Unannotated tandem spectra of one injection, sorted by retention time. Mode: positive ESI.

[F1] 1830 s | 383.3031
Ion m/z    abundance
---------------------
127.1222   132
161.1579   158
201.0869   245
207.1943   222
214.2612   183
229.2268   171
253.1395   142
271.2939   216
298.3378   153
309.2687   167
323.3943   390
347.4223   141
365.2357   999
366.1384   347

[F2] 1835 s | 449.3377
Ion m/z    abundance
---------------------
219.1610   111
349.0033   262
361.3092   198
389.3970   479
390.8191   194
393.2700   361
404.4598   97
411.5007   164
417.4154   124
422.2985   89
426.4386   127
431.4042   999
432.5203   237
433.3150   393

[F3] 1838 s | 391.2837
Ion m/z    abundance
---------------------
71.0961    138
113.0905   288
148.9849   932
167.0805   270
261.0715   119
279.1705   999
373.3076   90

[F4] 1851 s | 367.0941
Ion m/z    abundance
---------------------
109.0947   68
151.1266   112
165.1710   99
173.1766   59
255.2047   75
305.2644   71
307.3353   177
309.1274   624
311.2842   474
321.3154   50
323.1569   68
335.3524   337
340.1954   328
349.4003   999

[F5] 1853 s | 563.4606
Ion m/z    abundance
---------------------
375.1664   300
381.3833   478
425.9522   347
433.0059   465
453.9345   277
476.8248   283
477.7811   276
490.2254   340
505.6541   414
533.3775   511
545.6149   999
546.4969   699
547.4904   310
554.6697   515

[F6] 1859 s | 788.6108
Ion m/z    abundance
---------------------
183.9845   999
185.0303   50
505.1956   40
603.6393   809
729.5441   397
730.5812   83
770.6703   139
771.6091   54
788.6191   111

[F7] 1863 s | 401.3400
Ion m/z    abundance
---------------------
175.1123   106
217.2477   73
219.1795   66
231.2069   65
257.2199   57
271.2103   65
283.3126   71
309.7607   79
311.3846   161
342.9643   61
365.3927   504
366.3918   75
383.3535   999
384.3975   133

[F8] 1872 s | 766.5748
Ion m/z    abundance
---------------------
183.9790   999
427.3815   73
480.4451   59
526.4727   59
625.6702   237
629.6136   73
651.7012   43
668.6892   62
707.6490   389
708.8050   86
723.5002   66
734.5320   77
748.5673   108
749.7121   144

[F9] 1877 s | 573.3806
Ion m/z    abundance
---------------------
233.2307   240
293.1900   245
327.0558   289
391.6736   191
392.4373   171
406.9847   323
432.9420   330
450.5092   358
485.3212   202
531.2039   295
537.6183   158
555.3931   999
556.5113   472
563.5775   708

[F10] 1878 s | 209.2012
Ion m/z    abundance
---------------------
132.9813   57
149.0929   275
168.0368   136
181.1694   46
182.1341   98
191.1555   999

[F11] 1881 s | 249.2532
Ion m/z    abundance
---------------------
118.1556   416
132.0990   999
161.0789   90
176.1659   54
206.8952   45
231.2724   253

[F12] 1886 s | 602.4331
Ion m/z    abundance
---------------------
337.3245   312
479.7064   339
502.6072   276
515.3975   455
532.1304   359
540.5375   325
543.2061   275
544.5739   276
546.7232   269
555.3896   281
572.6648   311
577.9150   440
584.5440   999
585.5788   724

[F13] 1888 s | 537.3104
Ion m/z    abundance
---------------------
282.2849   165
413.4583   170
439.3057   101
461.5081   94
477.2379   219
479.3299   295
481.3488   116
491.6573   89
501.9571   104
502.8663   118
504.2970   282
518.4068   115
519.3970   869
520.3302   999

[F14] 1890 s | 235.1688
Ion m/z    abundance
---------------------
118.0532   999
123.0082   121
151.0931   88
153.1003   49
157.1609   41
175.0831   46
175.9386   66
189.1863   264
191.1946   50
193.2204   249
217.2448   709

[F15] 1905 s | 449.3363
Ion m/z    abundance
---------------------
285.0760   80
291.1103   119
293.2717   104
387.3904   235
389.2709   398
406.4531   82
408.4773   283
411.4119   302
413.4018   336
417.2053   80
431.3788   999
432.4269   158
433.1385   176
440.4750   116

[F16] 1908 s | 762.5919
Ion m/z    abundance
---------------------
184.0468   999
185.1294   106
186.0540   79
577.6404   504
601.3221   93
629.2018   205
631.4099   95
644.4533   64
668.3094   65
695.5294   61
703.5412   66
730.1550   82
744.5980   72
745.6709   176

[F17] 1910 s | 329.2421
Ion m/z    abundance
---------------------
137.1035   204
143.1066   150
175.0076   209
183.0757   215
197.1482   196
198.1988   133
209.1681   156
251.0700   472
253.0562   999
255.2536   248
268.3181   227
269.1919   207
311.3035   913
312.3191   153

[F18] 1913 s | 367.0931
Ion m/z    abundance
---------------------
175.2104   41
181.2148   73
279.1708   77
293.2383   62
307.3563   234
309.0612   999
321.3535   45
325.3206   120
326.1232   48
340.2159   277
350.3766   51

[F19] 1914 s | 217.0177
Ion m/z    abundance
---------------------
147.1062   129
155.1989   472
157.0883   999
158.0242   214
161.0698   134
173.0857   152
176.0965   233
199.2265   220

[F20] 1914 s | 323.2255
Ion m/z    abundance
---------------------
109.1024   7
129.8331   5
160.0748   5
179.9251   6
189.2204   5
247.7397   6
315.6809   7
323.2253   999

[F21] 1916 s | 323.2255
Ion m/z    abundance
---------------------
97.0833    108
137.0551   70
205.1656   64
249.1346   127
257.2884   91
263.2379   254
266.2444   79
277.2802   200
279.0476   66
281.9950   78
287.2289   269
295.2953   91
305.2999   999
306.1186   170

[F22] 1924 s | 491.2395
Ion m/z    abundance
---------------------
135.0617   141
329.3408   144
337.3084   109
421.0492   172
428.3808   160
430.7604   187
431.4633   806
435.4734   148
449.3864   144
455.4243   151
472.5349   261
473.5176   999
474.4060   180
483.0333   277

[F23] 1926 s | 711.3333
Ion m/z    abundance
---------------------
329.3069   999
330.0949   65
341.3176   69
427.3864   70
525.4415   87
535.9603   72
561.3829   87
613.6710   106
639.7688   69
651.4695   138
652.7250   209
653.6273   240
667.7537   96
693.6805   301

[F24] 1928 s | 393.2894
Ion m/z    abundance
---------------------
149.0231   999
150.0266   863
151.0279   347
155.0098   86
167.0332   47
168.0366   78
169.0376   45

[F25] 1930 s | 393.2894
Ion m/z    abundance
---------------------
71.0313    103
113.0584   255
114.1271   209
149.0184   715
150.0121   684
150.9495   439
167.0506   166
168.0130   121
169.0124   85
263.2224   127
279.1478   213
280.1205   571
281.1101   999
375.3372   198

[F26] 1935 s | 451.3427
Ion m/z    abundance
---------------------
227.2685   87
301.3758   90
321.3320   91
367.3527   83
369.0274   82
391.3705   254
392.3790   170
393.2665   141
395.3865   101
406.4365   91
408.3397   128
410.4231   180
433.4780   999
442.7092   92

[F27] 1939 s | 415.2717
Ion m/z    abundance
---------------------
171.0051   53
189.0157   95
190.0194   59
301.1408   316
302.1442   682
303.1469   141
415.2720   999

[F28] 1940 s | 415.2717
Ion m/z    abundance
---------------------
170.9446   53
189.0132   69
301.1713   537
302.1771   999
303.3373   257
330.3030   231
397.1898   164

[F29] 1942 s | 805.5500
Ion m/z    abundance
---------------------
413.3544   536
414.3523   999
415.4122   604
521.3101   44
622.7047   59
745.7184   104
746.6686   284
747.5793   98
787.7343   55

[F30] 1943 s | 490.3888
Ion m/z    abundance
---------------------
91.9898    45
100.1117   544
101.8967   45
124.1544   45
136.9807   45
184.8888   216
222.9749   99
223.9779   500
224.9785   999
329.2496   44
354.8821   44
486.2001   88
487.2074   132
488.2235   478

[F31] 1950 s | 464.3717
Ion m/z    abundance
---------------------
138.9521   182
171.0446   224
179.9984   337
180.9577   199
335.2462   175
383.2567   151
390.6624   185
391.4577   903
404.3299   358
405.4640   670
406.4419   259
407.3859   370
446.3358   999
447.2222   976

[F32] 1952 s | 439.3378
Ion m/z    abundance
---------------------
255.3178   115
351.2683   106
355.0644   88
379.3197   292
381.4333   95
383.2721   131
393.4049   113
394.4497   223
395.2805   80
396.2273   88
412.4637   95
421.4506   999
422.4521   222
431.0503   89

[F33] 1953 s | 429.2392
Ion m/z    abundance
---------------------
318.8930   779
329.2079   274
341.0888   956
359.1477   341
368.7865   271
369.4064   502
371.2025   663
386.3147   328
387.4185   343
388.4694   872
402.2308   257
404.3847   551
411.4674   999
412.4652   326

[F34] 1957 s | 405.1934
Ion m/z    abundance
---------------------
149.0091   130
277.2861   187
289.3021   157
293.0888   127
307.1946   214
318.2896   133
323.2490   184
347.3836   298
349.2870   140
361.4245   138
363.3567   203
375.7907   147
386.3551   120
387.3363   999

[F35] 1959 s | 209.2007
Ion m/z    abundance
---------------------
71.0311    85
99.0887    51
125.1012   119
139.1257   114
149.0721   667
150.1274   49
163.1255   301
167.0831   129
167.9956   339
177.0974   120
181.0653   108
190.1524   96
191.1354   999
192.1506   45

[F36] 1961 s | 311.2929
Ion m/z    abundance
---------------------
94.8747    15
107.8787   19
109.1010   39
128.8656   15
128.9534   22
135.0442   75
149.1730   17
161.0961   81
187.8002   16
252.2054   25
253.8902   260
266.9005   19
311.2938   999

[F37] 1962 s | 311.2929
Ion m/z    abundance
---------------------
137.0420   155
140.9429   74
163.1374   94
209.0094   180
219.2391   195
224.2684   82
227.2617   75
239.1018   70
252.1712   60
253.1939   146
255.3009   148
265.8344   84
293.3055   999
303.2252   101

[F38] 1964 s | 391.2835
Ion m/z    abundance
---------------------
71.0886    115
113.0991   253
148.9537   999
167.0057   201
261.0347   125
279.1853   814

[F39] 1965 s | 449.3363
Ion m/z    abundance
---------------------
211.2429   100
239.1270   120
271.1101   78
318.3535   103
365.0223   91
389.3271   246
391.3680   184
393.1165   253
406.1841   98
407.4786   79
408.2473   98
421.3485   68
431.5294   999
432.4153   151

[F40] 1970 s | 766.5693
Ion m/z    abundance
---------------------
184.0207   999
421.4355   45
526.5440   74
583.7130   51
625.6618   291
668.8915   83
707.5884   479
708.5399   94
748.9075   46
749.7840   110
766.5589   85

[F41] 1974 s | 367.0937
Ion m/z    abundance
---------------------
107.0455   62
111.0954   57
193.1638   95
255.2889   73
265.2244   84
279.2621   90
289.2099   85
295.1966   63
307.1590   88
309.0259   999
311.2651   144
334.3765   236
340.1829   197
349.3524   813

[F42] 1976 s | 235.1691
Ion m/z    abundance
---------------------
99.0549    59
111.0978   112
112.9542   120
118.0562   999
133.0649   80
135.0476   100
137.1639   73
175.1196   223
177.1938   59
179.0579   210
189.2302   141
193.0342   221
207.0306   86
217.2482   842

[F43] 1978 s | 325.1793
Ion m/z    abundance
---------------------
105.0077   61
123.1253   62
183.1585   70
199.1580   82
206.8706   51
213.1892   150
227.1980   145
241.8344   86
265.1885   164
267.1149   157
269.3088   200
283.2696   209
293.2672   999
307.2965   795

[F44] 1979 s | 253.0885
Ion m/z    abundance
---------------------
59.0554    105
93.1189    44
149.0907   62
150.0409   53
151.1490   57
162.8931   42
168.1502   50
181.1706   79
193.0574   54
195.1346   100
196.2175   74
211.0268   122
235.2307   999

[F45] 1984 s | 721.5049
Ion m/z    abundance
---------------------
184.0599   577
393.3505   244
533.3848   230
534.4454   247
561.1493   231
597.6733   999
598.8356   509
601.3960   238
623.5959   765
636.2825   474
649.7405   404
664.2620   662
704.8442   494
705.9408   242

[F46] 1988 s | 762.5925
Ion m/z    abundance
---------------------
184.0901   999
185.0532   232
186.1545   48
577.7371   398
603.7815   51
642.4346   42
686.3084   42
719.2425   44
720.6599   49
744.8004   59
745.7341   106

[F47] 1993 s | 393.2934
Ion m/z    abundance
---------------------
113.1438   190
114.1028   97
148.9539   697
149.9964   616
151.0380   430
155.0443   177
168.1047   300
261.9792   158
279.2458   128
280.1823   575
281.2344   999
335.1258   90
384.1817   86
384.8993   107

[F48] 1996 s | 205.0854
Ion m/z    abundance
---------------------
135.1166   396
162.9293   540
164.9205   543
187.9240   585
205.0892   999

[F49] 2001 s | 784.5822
Ion m/z    abundance
---------------------
183.9684   999
601.6599   103
697.6482   50
724.3997   49
725.5423   495
767.4725   83

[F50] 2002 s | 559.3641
Ion m/z    abundance
---------------------
211.1651   170
319.3425   241
339.7418   250
425.7995   221
499.3197   646
501.5446   242
513.1178   239
514.3535   194
515.1084   217
517.4455   530
540.7597   999
541.5718   951
542.4256   481
550.3726   257

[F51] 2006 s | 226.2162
Ion m/z    abundance
---------------------
58.0485    115
112.0277   102
124.0117   215
156.1245   109
166.0414   202
167.1833   273
180.1133   95
190.1741   159
193.0500   200
194.1320   79
198.2344   93
207.0534   202
208.2359   999
209.2072   508

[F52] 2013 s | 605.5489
Ion m/z    abundance
---------------------
265.3112   617
267.2769   205
310.2088   122
340.9340   121
526.5059   109
531.6406   128
534.0928   200
540.4069   273
545.0481   138
547.6124   162
549.6260   185
569.4617   323
587.5949   999
588.4946   276

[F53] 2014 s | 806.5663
Ion m/z    abundance
---------------------
184.1099   774
495.7219   47
551.8787   53
623.7171   199
665.8767   116
719.7892   72
725.4839   49
746.7940   161
747.6551   999
748.7336   160
771.5906   60
787.3375   53
788.8089   148
789.8754   107

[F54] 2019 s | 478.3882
Ion m/z    abundance
---------------------
234.2778   157
337.3652   199
360.4456   318
394.0791   190
416.1896   229
419.4329   615
420.4193   159
440.5397   223
443.2406   319
454.3672   160
459.6801   322
460.4227   999
461.4686   881
469.3786   202

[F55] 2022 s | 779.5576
Ion m/z    abundance
---------------------
184.0008   142
393.4026   246
449.3384   148
597.5903   366
698.0370   247
719.5367   372
720.7380   474
721.6707   999
735.3475   177
740.2711   186
758.7217   115
760.1240   199
761.9025   136
762.5872   127

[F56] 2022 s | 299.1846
Ion m/z    abundance
---------------------
135.0291   260
151.0241   389
153.0397   77
167.0190   160
169.0346   66
217.1074   840
233.1024   246
235.1179   629
299.1853   999

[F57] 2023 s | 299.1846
Ion m/z    abundance
---------------------
217.1113   999
233.0803   115
235.1228   257

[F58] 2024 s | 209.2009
Ion m/z    abundance
---------------------
85.0199    66
125.0114   107
149.1028   201
163.1447   270
167.1160   217
168.2129   184
177.0919   71
191.2376   999

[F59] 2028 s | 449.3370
Ion m/z    abundance
---------------------
151.0769   90
263.3066   116
273.2526   74
345.8735   74
388.6909   74
390.2583   129
391.2300   104
392.2484   98
407.3384   95
413.6648   81
414.4301   87
419.9402   79
431.4726   999
432.4910   410

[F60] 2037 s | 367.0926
Ion m/z    abundance
---------------------
122.9999   54
247.2414   61
279.3471   71
281.2810   56
307.3704   216
309.0211   999
321.3243   62
323.3222   61
325.1833   131
337.3061   142
340.2162   242
348.7134   121
349.4172   654
350.2611   100

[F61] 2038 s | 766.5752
Ion m/z    abundance
---------------------
184.0200   999
480.4600   45
510.4512   51
526.5408   82
578.9867   43
625.7551   190
668.7001   74
704.4345   51
707.7378   410
740.3783   41
748.7782   44
749.6072   130

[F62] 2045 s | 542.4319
Ion m/z    abundance
---------------------
123.1168   144
124.1199   90
243.0176   28
271.0514   24
283.2617   32
284.2667   28
285.2690   25
300.2919   26
301.2964   38
340.3209   286
341.3240   551
342.3273   591
368.3436   38
542.4314   999

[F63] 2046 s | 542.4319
Ion m/z    abundance
---------------------
340.3090   486
341.3391   770
342.3349   999
486.7476   56
487.4739   109
507.5060   72
524.4409   97
525.3802   300

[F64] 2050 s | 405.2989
Ion m/z    abundance
---------------------
99.1226    896
113.0585   933
127.1453   911
141.1425   396
148.9945   308
247.1981   963
261.2184   851
275.1405   999
279.3096   489
291.3401   333
293.2717   327
307.2391   324
386.8822   458
388.4212   447

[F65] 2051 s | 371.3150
Ion m/z    abundance
---------------------
110.9985   52
128.9711   327
147.0345   217
177.1603   53
241.2266   192
259.1645   999
268.2799   84
283.2767   70
311.2332   46
353.3595   177
355.0921   319

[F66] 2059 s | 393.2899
Ion m/z    abundance
---------------------
114.1124   196
149.0243   643
150.1060   303
151.1046   255
154.8964   242
239.3018   143
263.1408   150
280.2444   440
281.2068   567
290.2969   127
317.8459   242
348.2817   130
361.4405   125
375.3985   999

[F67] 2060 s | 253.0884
Ion m/z    abundance
---------------------
97.0340    90
109.1435   100
136.0529   79
151.1327   130
153.1262   85
175.0090   133
193.0539   176
195.0407   234
207.1893   169
208.1712   136
211.0819   252
217.2316   417
225.1512   104
235.1724   999

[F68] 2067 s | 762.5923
Ion m/z    abundance
---------------------
184.0056   999
185.0639   166
186.1169   167
524.6083   48
577.6710   508
605.6014   51
629.0354   70
634.5694   85
665.4707   42
719.6420   98
730.0900   49
731.9565   62
744.6260   46
745.6675   64

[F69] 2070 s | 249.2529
Ion m/z    abundance
---------------------
118.1336   319
132.1402   999
176.2126   178
189.2406   44
231.2241   72

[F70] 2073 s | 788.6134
Ion m/z    abundance
---------------------
184.0141   999
185.1366   72
504.3992   49
603.6948   704
729.6328   454
730.7010   98
770.8958   55

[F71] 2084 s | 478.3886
Ion m/z    abundance
---------------------
133.9799   119
221.8481   152
292.2998   112
320.3768   108
376.0814   128
378.1056   147
412.4112   192
420.2844   113
425.3486   135
434.2964   108
436.9053   199
460.4062   999
461.3889   779
469.4772   186

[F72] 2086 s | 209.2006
Ion m/z    abundance
---------------------
99.0232    42
121.0343   117
125.1007   62
139.1318   106
149.1469   394
151.1793   73
166.9536   95
168.0560   119
191.2355   999
192.1859   70

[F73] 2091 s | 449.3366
Ion m/z    abundance
---------------------
305.2305   127
343.3034   83
367.4232   41
391.2955   116
393.3554   54
404.3435   71
405.0616   109
406.3636   40
421.4812   42
431.4435   999
432.4850   164
433.2614   172
441.4246   69

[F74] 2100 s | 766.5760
Ion m/z    abundance
---------------------
184.0222   999
526.5769   115
625.6826   144
652.2214   58
668.8493   63
707.7183   584
723.9507   87
748.8779   78
749.7723   161

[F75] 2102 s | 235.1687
Ion m/z    abundance
---------------------
85.0951    65
99.1104    56
108.1160   78
118.0476   999
123.1457   192
125.0406   88
157.0836   95
173.1767   115
175.1051   179
179.1190   372
190.9922   66
193.1928   321
202.1265   90
205.1844   148

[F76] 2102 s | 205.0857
Ion m/z    abundance
---------------------
125.0124   315
135.1520   469
162.9286   624
163.9678   604
164.9207   939
174.9515   347
187.9249   658
205.0880   999

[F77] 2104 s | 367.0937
Ion m/z    abundance
---------------------
231.2431   99
241.2473   99
255.2189   97
278.2779   61
279.2394   61
307.2137   274
309.0581   995
311.2335   104
338.2642   80
339.2846   69
340.1517   257
348.3046   60
349.3119   999
350.7151   102

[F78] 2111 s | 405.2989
Ion m/z    abundance
---------------------
99.0598    348
113.1120   221
127.1144   154
141.0852   354
148.9900   567
247.1094   999
261.1581   502
265.1449   408
275.2136   530
279.2204   202
289.2755   665
321.1290   133
361.3664   263
387.3513   570

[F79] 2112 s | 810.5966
Ion m/z    abundance
---------------------
184.0215   539
625.6942   154
627.7185   92
656.5507   75
713.6410   54
723.6737   104
725.6827   146
750.7133   289
751.6395   999
752.7849   165
788.9312   46
793.6630   131

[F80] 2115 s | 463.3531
Ion m/z    abundance
---------------------
310.3653   114
333.2971   132
356.0283   96
383.6981   95
402.7131   91
403.4132   214
405.3735   88
409.8823   201
419.9612   95
421.1128   130
427.4524   98
445.5400   999
446.3906   557
447.9410   77

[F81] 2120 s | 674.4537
Ion m/z    abundance
---------------------
156.0420   542
170.0846   269
200.0895   999
232.1231   77
376.9329   127
433.8374   71
477.9076   102
517.4311   82
574.4339   268
614.5409   123
621.6300   139
629.2955   81
656.4614   142
657.5919   333

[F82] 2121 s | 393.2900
Ion m/z    abundance
---------------------
114.1354   201
149.0568   555
149.9928   398
151.1909   147
154.9611   598
179.1766   112
227.1781   102
235.2194   123
280.3448   418
281.2481   340
333.3106   110
357.2894   123
375.3550   999
376.2653   206

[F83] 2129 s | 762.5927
Ion m/z    abundance
---------------------
183.9954   999
185.0499   172
186.0433   153
337.3374   40
577.6423   737
597.8813   42
664.7599   50
702.6929   84
718.0861   43
727.2685   68
744.7870   189
745.7962   161

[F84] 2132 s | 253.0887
Ion m/z    abundance
---------------------
123.0209   59
151.1067   44
163.1930   57
177.2059   61
193.0853   116
194.9820   175
196.1727   110
207.1302   227
211.1452   148
217.2189   181
235.2578   999

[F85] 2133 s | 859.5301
Ion m/z    abundance
---------------------
371.3206   175
453.3153   262
533.5507   328
574.5482   440
581.4951   213
611.4595   239
652.3502   444
659.2743   226
674.8195   999
675.6020   420
736.5204   261
753.2606   206
772.7155   679
841.7331   357

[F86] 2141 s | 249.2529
Ion m/z    abundance
---------------------
118.1564   307
132.1600   999
231.2483   118
232.1773   62

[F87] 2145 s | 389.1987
Ion m/z    abundance
---------------------
166.9410   75
198.1451   79
219.1246   103
224.9795   82
241.0203   71
277.2236   98
279.3028   92
307.1321   731
329.1435   158
331.1766   230
348.9549   71
353.2495   170
371.3354   999
372.2890   839

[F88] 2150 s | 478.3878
Ion m/z    abundance
---------------------
284.9691   352
293.1224   187
360.3893   276
363.3842   233
405.4416   196
418.3878   227
419.1816   218
420.4347   313
430.9214   469
432.2646   366
433.4533   426
443.4935   286
460.3603   999
461.5007   922

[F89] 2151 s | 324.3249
Ion m/z    abundance
---------------------
138.1072   66
165.1257   58
167.1940   126
193.9165   60
206.8807   96
239.0754   160
264.1846   121
266.2993   218
269.1743   59
281.8997   129
282.8100   180
306.2367   999
307.2014   637
308.1383   51

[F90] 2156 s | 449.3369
Ion m/z    abundance
---------------------
279.2031   61
309.9602   75
327.6786   62
345.1914   64
352.4115   99
375.4157   130
390.2472   68
393.2383   176
405.3332   86
407.2718   261
413.4388   75
430.7432   93
431.4417   999
441.0935   121

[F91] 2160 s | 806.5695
Ion m/z    abundance
---------------------
184.0182   521
621.7960   94
623.6470   359
624.6935   65
687.7208   75
708.7059   55
719.6856   109
720.8510   72
747.6624   999
748.7158   162
754.5264   49
778.0169   43
787.9300   52
788.7589   184

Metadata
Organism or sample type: Papio anubis
MS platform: LTQ Orbitrap Velos (Thermo Scientific)
Sample: material: fetal cardiac tissue
Data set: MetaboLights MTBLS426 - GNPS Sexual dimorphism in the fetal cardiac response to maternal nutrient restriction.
